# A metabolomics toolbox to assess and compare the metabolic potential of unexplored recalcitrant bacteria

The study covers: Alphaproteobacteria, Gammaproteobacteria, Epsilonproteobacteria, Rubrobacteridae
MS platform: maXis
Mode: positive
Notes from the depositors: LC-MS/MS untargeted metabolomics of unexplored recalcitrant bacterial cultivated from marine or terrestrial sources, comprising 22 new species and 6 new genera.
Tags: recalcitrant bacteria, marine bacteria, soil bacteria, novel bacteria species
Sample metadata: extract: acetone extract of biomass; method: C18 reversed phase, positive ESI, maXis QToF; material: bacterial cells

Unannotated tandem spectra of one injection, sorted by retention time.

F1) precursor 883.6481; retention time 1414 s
Product m/z               relative abundance (%)
883.6479                  100
226.9518                  1

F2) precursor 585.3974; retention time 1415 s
Product m/z               relative abundance (%)
585.3971                  100
226.9518                  3
90.9770                   2

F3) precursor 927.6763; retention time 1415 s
Product m/z               relative abundance (%)
927.6730                  100
226.9516                  4
129.9877                  3
90.9772                   2

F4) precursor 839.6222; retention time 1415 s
Product m/z               relative abundance (%)
839.6201                  100
226.9511                  22
362.9257                  15
90.9765                   14
430.9139                  11
158.9638                  7
294.9395                  4

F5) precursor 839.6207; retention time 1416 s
Product m/z               relative abundance (%)
839.6215                  100
226.9513                  16
90.9767                   12
362.9271                  10
430.9132                  7
158.9648                  3
294.9398                  3

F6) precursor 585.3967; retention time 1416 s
Product m/z               relative abundance (%)
585.3975                  100
226.9509                  4
90.9765                   2
265.9621                  2

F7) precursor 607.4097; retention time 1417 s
Product m/z               relative abundance (%)
607.4106                  100
265.9624                  20
226.9518                  12
90.9768                   8
129.9880                  7
85.9976                   3
605.4229                  2

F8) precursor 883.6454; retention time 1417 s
Product m/z               relative abundance (%)
883.6491                  100
226.9528                  3
90.9771                   3

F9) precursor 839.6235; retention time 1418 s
Product m/z               relative abundance (%)
839.6225                  100
226.9517                  13
90.9767                   12
362.9273                  9
430.9143                  6
158.9647                  3
294.9393                  2
265.9635                  1

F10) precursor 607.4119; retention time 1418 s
Product m/z               relative abundance (%)
607.4105                  100
265.9625                  16
226.9518                  9
90.9769                   5
129.9880                  4
85.9976                   2
605.4227                  2
266.9665                  1
401.9382                  1
158.9640                  1

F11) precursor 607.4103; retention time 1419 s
Product m/z               relative abundance (%)
607.4109                  100
265.9630                  19
226.9518                  12
129.9877                  5
90.9765                   5
85.9980                   2
401.9392                  2
266.9662                  2
362.9278                  2
333.9511                  2

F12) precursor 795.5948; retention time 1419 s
Product m/z               relative abundance (%)
795.5953                  100
226.9524                  2
